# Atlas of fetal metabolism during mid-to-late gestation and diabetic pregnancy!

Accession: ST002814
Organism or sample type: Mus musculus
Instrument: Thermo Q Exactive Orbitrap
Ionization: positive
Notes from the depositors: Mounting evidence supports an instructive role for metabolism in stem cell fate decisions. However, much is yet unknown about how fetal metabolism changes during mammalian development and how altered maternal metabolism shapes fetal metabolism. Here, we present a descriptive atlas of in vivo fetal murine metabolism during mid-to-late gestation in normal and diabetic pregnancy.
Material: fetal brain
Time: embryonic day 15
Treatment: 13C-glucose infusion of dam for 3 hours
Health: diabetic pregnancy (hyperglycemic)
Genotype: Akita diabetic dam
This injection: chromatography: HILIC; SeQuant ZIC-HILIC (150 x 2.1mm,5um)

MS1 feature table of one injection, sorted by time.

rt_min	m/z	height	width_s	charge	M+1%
2.42	213.1588	2.1e4	134	-	-
2.47	150.0577	6.9e4	38	-	-
2.47	127.0499	6.4e4	32	-	-
2.47	102.0550	5.1e4	45	-	-
2.47	190.0490	5.0e4	143	-	-
2.47	142.0857	4.6e4	156	-	-
2.47	206.0660	2.1e4	137	-	-
2.47	176.0369	1.9e4	76	-	-
2.53	404.3252	8.9e4	19	-	-
2.53	123.0401	8.0e4	29	-	-
2.53	123.0184	3.7e4	23	-	-
2.53	205.1257	3.0e4	39	-	-
2.53	265.0784	2.8e4	32	-	-
2.53	136.0387	1.8e4	26	-	-
2.58	160.0961	1.2e5	70	-	-
2.58	154.0492	6.6e4	35	-	-
2.58	332.3296	5.2e4	45	-	-
2.58	161.0914	5.1e4	38	-	-
2.58	476.1653	5.0e4	35	-	-
2.58	243.0965	4.7e4	32	-	-
2.58	215.1631	2.0e4	121	-	-
2.58	125.0596	1.5e4	16	-	-
2.64	282.2207	8.6e4	26	-	-
2.64	155.0808	6.2e4	48	-	-
2.64	123.0598	3.8e4	13	-	-
2.64	171.1371	3.3e4	35	-	-
2.64	123.0503	3.0e4	22	-	-
2.64	266.1375	1.8e4	41	-	-
2.69	247.1722	5.5e4	48	-	-
2.69	434.3328	2.7e4	83	-	-
2.69	212.0321	2.2e4	70	-	-
2.69	305.3017	1.8e4	44	-	-
2.69	175.0471	1.7e4	19	-	-
2.74	445.1628	7.9e4	77	-	-
2.74	147.0758	7.5e4	29	-	-
2.74	170.0918	4.2e4	45	-	-
2.74	282.2469	3.5e4	29	-	-
2.74	235.1165	3.1e4	200	-	-
2.74	259.1640	2.8e4	42	-	-
2.74	332.1836	2.3e4	121	-	-
2.74	279.1327	2.1e4	64	-	-
2.74	452.3193	1.9e4	131	-	-
2.74	262.0228	1.4e4	29	-	-
2.79	236.0718	5.6e4	89	-	-
2.79	139.0496	4.7e4	80	-	-
2.79	128.9531	3.0e4	73	-	-
2.79	204.0319	2.4e4	38	-	-
2.79	146.0716	1.7e4	22	-	-
2.79	233.0912	1.3e4	25	-	-
2.85	304.2983	7.2e4	51	-	-
2.85	209.0680	5.6e4	76	-	-
2.85	210.0787	5.3e4	42	-	-
2.85	189.1226	4.3e4	61	-	-
2.85	252.0473	2.1e4	70	-	-
2.85	115.0500	2.0e4	29	-	-
2.85	166.9743	1.5e4	44	-	-
2.90	212.0901	1.2e5	25	-	-
2.90	212.0836	8.0e4	61	-	-
2.90	232.1156	3.0e4	44	-	-
2.90	219.0790	2.1e4	45	-	-
2.90	260.1593	2.0e4	51	-	-
2.90	232.1439	1.5e4	35	-	-
2.90	112.0755	1.2e4	25	-	-
2.95	286.1019	1.0e5	35	-	-
2.95	150.0544	8.0e4	35	-	-
2.95	169.0601	7.0e4	44	-	-
2.95	170.0805	3.8e4	48	-	-
2.95	219.1329	3.8e4	48	-	-
2.95	148.1325	3.2e4	35	-	-
2.95	109.0317	2.3e4	29	-	-
2.95	251.0533	2.2e4	64	-	-
2.95	308.0836	1.7e4	25	-	-
2.95	227.2109	1.6e4	99	-	-
3.01	240.1008	1.2e5	44	1	20
3.01	462.1493	5.5e4	32	-	-
3.01	309.3248	4.4e4	54	-	-
3.01	256.0577	4.3e4	80	-	-
3.01	154.0603	3.9e4	35	-	-
3.01	254.1009	3.4e4	48	-	-
3.01	273.0443	2.0e4	22	-	-
3.01	117.0544	1.4e4	22	-	-
3.01	215.0757	1.2e4	35	-	-
3.06	206.0803	9.4e4	35	-	-
3.06	224.0906	3.2e4	48	-	-
3.06	229.0810	2.4e4	35	-	-
3.06	212.1360	2.4e4	108	-	-
3.06	168.1012	1.8e4	32	-	-
3.06	225.0893	1.3e4	25	-	-
3.06	353.2052	9.0e3	19	-	-
3.11	312.1286	9.7e4	44	-	-
3.11	212.1256	6.9e4	22	-	-
3.11	90.0551	2.4e4	51	-	-
3.11	282.2261	2.2e4	28	-	-
3.11	305.0840	2.2e4	38	-	-
3.11	232.1413	2.2e4	41	-	-
3.11	223.1069	2.0e4	29	-	-
3.11	180.0865	1.8e4	58	-	-
3.11	316.1488	1.7e4	48	-	-
3.11	475.1675	1.7e4	35	-	-
3.11	230.0838	1.3e4	28	-	-
